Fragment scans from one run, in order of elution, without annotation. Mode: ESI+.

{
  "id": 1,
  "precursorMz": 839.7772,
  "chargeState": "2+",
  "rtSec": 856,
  "moz": [71.0730,86.0963,87.0998,91.9979,146.9814,184.0731,185.0756,186.0811,634.6432,655.6167,656.6204,779.6097,780.6130,850.0456],
  "i": [41,406,32,46,415,842,40,35,36,118,999,40,363,30]
}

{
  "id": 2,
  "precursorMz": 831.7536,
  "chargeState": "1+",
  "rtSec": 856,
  "moz": [86.0963,124.9997,184.0731,185.0765],
  "i": [63,32,999,45]
}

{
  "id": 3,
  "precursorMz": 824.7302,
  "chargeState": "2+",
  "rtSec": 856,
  "moz": [86.0963,184.0731,185.0764,264.2681],
  "i": [95,999,113,51]
}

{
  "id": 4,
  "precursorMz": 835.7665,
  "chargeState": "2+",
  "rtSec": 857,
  "moz": [86.0964,184.0731,185.0772,652.5947],
  "i": [92,999,32,31]
}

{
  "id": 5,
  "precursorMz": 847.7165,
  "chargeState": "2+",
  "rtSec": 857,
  "moz": [86.0963,91.9912,146.9815,184.0731,664.6490,788.6376],
  "i": [115,44,57,999,172,53]
}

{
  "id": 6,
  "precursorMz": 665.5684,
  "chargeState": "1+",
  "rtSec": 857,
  "moz": [53.9575,69.0005,100.1119,178.1382,209.9519,216.7720,272.9745,364.3535,366.3708,381.3844,383.3964,647.6442,665.5663],
  "i": [157,165,950,164,185,177,202,342,301,999,686,829,440]
}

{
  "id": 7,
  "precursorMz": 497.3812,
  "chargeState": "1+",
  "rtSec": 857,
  "moz": [112.9087,120.9741,272.1450,497.3796],
  "i": [415,407,490,999]
}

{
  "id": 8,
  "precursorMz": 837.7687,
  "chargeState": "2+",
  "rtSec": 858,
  "moz": [71.0728,86.0963,146.9815,184.0732,654.6144,778.6055],
  "i": [32,366,355,303,999,337]
}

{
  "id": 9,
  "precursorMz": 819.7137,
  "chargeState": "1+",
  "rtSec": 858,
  "moz": [86.0963,124.9997,184.0732,185.0768],
  "i": [73,33,999,31]
}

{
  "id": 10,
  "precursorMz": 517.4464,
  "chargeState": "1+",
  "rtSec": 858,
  "moz": [51.0071,222.0017,407.9001,478.7304],
  "i": [678,907,972,999]
}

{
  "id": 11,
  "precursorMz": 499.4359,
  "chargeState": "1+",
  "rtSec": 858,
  "moz": [137.0084,153.0031,155.0186,171.0136,221.1021,223.1172,239.1128,391.3052,475.3978],
  "i": [36,177,225,999,30,52,184,80,122]
}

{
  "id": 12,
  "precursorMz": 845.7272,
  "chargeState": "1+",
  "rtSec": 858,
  "moz": [86.0963,124.9992,146.9812,184.0730,662.6384,786.6241],
  "i": [145,53,43,999,91,47]
}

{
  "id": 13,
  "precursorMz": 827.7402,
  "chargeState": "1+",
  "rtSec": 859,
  "moz": [86.0965,124.9998,184.0731],
  "i": [65,35,999]
}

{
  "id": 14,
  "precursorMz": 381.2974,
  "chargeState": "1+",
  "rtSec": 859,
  "moz": [94.0025,123.1167,238.1921,295.7231,325.9551,356.4059,381.2936],
  "i": [184,178,182,158,229,275,999]
}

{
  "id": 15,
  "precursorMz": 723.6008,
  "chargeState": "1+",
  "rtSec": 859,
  "moz": [67.9940,102.9662,114.9730,272.8030,371.1607,383.4112,483.5773,723.5969],
  "i": [78,89,92,111,103,93,115,999]
}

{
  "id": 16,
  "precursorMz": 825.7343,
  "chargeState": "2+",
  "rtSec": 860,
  "moz": [86.0963,124.9993,184.0731],
  "i": [96,32,999]
}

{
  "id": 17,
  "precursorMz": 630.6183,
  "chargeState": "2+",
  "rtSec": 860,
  "moz": [252.2676,264.2681,282.2786],
  "i": [83,999,167]
}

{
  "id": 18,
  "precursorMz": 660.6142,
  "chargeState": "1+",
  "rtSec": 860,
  "moz": [57.0011,69.0557,113.1397,121.9079,137.0080,153.0031,155.0191,171.0136,264.2658,272.2947,274.3015,275.3061,276.3081,283.2626,385.9881,391.3059,407.2964,535.7941,643.5895],
  "i": [35,39,37,43,69,165,214,999,55,164,172,58,176,54,46,421,82,48,197]
}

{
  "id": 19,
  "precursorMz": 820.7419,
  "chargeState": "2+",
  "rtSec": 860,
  "moz": [57.0700,67.0542,69.0697,71.0854,81.0698,83.0854,86.0963,95.0852,109.1010,121.1011,124.9993,184.0731,185.0768,219.2103,313.2735,547.4661,549.4871],
  "i": [36,38,34,33,43,54,72,43,34,59,39,999,118,31,32,32,120]
}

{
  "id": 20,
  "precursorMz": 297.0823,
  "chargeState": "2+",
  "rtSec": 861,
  "moz": [266.9982,281.0503,283.0298,299.0609],
  "i": [34,106,202,999]
}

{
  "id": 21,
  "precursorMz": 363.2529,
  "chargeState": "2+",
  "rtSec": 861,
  "moz": [57.0700,149.0231],
  "i": [915,999]
}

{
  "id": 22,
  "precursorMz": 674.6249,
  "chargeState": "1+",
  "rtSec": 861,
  "moz": [65.0416,215.8663,249.0026,321.6641,446.1826,674.6255],
  "i": [51,70,56,60,59,999]
}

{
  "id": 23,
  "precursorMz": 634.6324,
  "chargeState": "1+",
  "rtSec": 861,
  "moz": [82.0649,252.2670,264.2679,265.2712,266.2745,268.2814,282.2791],
  "i": [38,116,999,80,52,104,136]
}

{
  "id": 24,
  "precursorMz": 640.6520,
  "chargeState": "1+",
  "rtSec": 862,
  "moz": [89.0595,153.0403,169.0338,185.0296,260.2967,262.3019,264.2675,268.2823,270.2884,272.2945,273.2963,274.3018,288.2962,290.3053,292.3120,339.3725,406.3239],
  "i": [71,134,130,228,72,123,162,85,390,833,92,999,81,114,158,71,118]
}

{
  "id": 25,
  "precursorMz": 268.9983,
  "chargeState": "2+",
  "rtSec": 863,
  "moz": [104.9921,186.9949],
  "i": [999,67]
}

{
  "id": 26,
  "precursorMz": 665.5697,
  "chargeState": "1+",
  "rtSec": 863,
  "moz": [100.1120,102.9497,117.1377,276.3079,370.1456,381.3821,383.3982,647.6435,665.5641],
  "i": [999,143,174,219,156,790,552,649,496]
}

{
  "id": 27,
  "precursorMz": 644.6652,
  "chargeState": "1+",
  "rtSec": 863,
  "moz": [128.0023,174.1283,179.0274,205.2277,264.2684,272.2956,274.3011,276.3082,278.3147,470.8629],
  "i": [88,84,91,86,168,309,999,743,399,86]
}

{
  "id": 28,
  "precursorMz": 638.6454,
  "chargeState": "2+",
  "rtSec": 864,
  "moz": [51.0842,57.8730,63.0905,64.3455,116.6988,121.4067,166.3177,176.6837,188.7478,194.3025,260.2947,264.2683,268.2812,270.2878,272.2946,290.3052,297.9909,326.1156,421.5016,528.0323],
  "i": [45,45,53,46,52,61,63,65,54,54,118,198,200,344,999,110,71,64,60,60]
}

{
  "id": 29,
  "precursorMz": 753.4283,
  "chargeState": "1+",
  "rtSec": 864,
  "moz": [57.0699,61.0834,85.1011,91.9917,105.0340,371.1598,698.6965],
  "i": [436,465,740,999,499,806,675]
}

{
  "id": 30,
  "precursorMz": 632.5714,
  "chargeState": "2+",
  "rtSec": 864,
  "moz": [252.2682,264.2679,265.2726,266.2745,282.2787,632.5681],
  "i": [69,999,136,104,117,239]
}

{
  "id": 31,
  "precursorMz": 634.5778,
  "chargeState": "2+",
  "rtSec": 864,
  "moz": [252.2679,264.2680,265.2725,266.2755,268.2816,282.2787,634.5743],
  "i": [104,999,37,51,106,122,210]
}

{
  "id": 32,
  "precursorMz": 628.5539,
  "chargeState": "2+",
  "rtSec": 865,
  "moz": [53.4168,56.6574,57.0700,59.8957,66.0361,71.0855,81.0696,83.0854,83.7088,85.1009,91.7675,95.0855,109.1011,112.2955,121.2213,123.1166,195.2838,246.1794,327.3245,355.2842,383.3135,411.3463,439.3800,467.4092,593.5778,628.5568],
  "i": [136,147,444,147,151,509,262,210,168,409,164,256,350,161,167,208,188,181,347,221,376,700,250,324,449,999]
}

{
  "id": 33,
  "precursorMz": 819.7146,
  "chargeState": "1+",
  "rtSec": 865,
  "moz": [86.0963,91.9976,184.0731,185.0769,186.0776,272.1794],
  "i": [99,51,999,34,30,34]
}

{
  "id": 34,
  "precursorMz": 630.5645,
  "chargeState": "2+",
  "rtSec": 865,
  "moz": [57.0700,252.2675,264.2681,282.2787,595.5837,630.5605],
  "i": [32,123,999,151,31,93]
}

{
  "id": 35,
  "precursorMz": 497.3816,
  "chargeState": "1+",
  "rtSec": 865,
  "moz": [74.0826,83.0344,91.8779,91.9905,114.9575,144.0331,170.1092,219.1994,229.0072,356.1317,497.3863],
  "i": [404,502,413,896,504,470,425,479,468,465,999]
}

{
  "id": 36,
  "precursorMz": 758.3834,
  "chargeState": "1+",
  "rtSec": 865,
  "moz": [68.0668,74.0964,139.8551,184.0726,220.0196,283.2001,315.0811,697.9467],
  "i": [437,448,555,999,550,530,617,684]
}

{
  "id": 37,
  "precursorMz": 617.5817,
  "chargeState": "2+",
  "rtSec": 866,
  "moz": [57.0699,58.7882,65.1633,66.4260,71.0853,79.6685,81.0696,83.0852,85.1012,95.0855,98.1706,114.9587,141.4632,155.1713,172.2010,174.2223,316.2827,343.1271,344.3139,425.4875,582.5370],
  "i": [532,133,109,114,417,120,264,137,205,419,125,123,138,142,130,155,999,167,981,133,315]
}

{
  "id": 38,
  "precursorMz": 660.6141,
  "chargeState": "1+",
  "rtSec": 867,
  "moz": [51.9803,137.0081,153.0029,155.0190,171.0135,177.2214,274.3033,276.3073,305.7111,391.3043,618.6005,643.5827],
  "i": [32,41,126,145,999,39,70,67,42,335,47,183]
}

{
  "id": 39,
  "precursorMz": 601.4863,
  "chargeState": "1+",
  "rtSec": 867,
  "moz": [129.9926,162.9290,197.0119,198.9897,213.0058,214.9665,214.9861,229.0009,247.0117,267.0875,281.1051,306.0351,355.1628,356.3185,375.3335,491.0289,601.4825],
  "i": [57,70,189,130,280,67,416,999,136,73,64,59,66,84,69,75,296]
}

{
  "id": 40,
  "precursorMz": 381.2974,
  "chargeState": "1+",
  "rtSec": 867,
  "moz": [53.5600,56.2364,57.4639,76.2291,88.8379,152.0877,227.3253,272.0976,381.2956],
  "i": [136,149,127,156,193,170,209,199,999]
}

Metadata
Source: Homo sapiens
MS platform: Thermo Q Exactive Orbitrap
Material: lung cancer cells
Strain: A549
Method: reversed phase C18, positive mode
Time: 24 hours
Genotype: wild type
This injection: sample source: A549 cell line
Dataset: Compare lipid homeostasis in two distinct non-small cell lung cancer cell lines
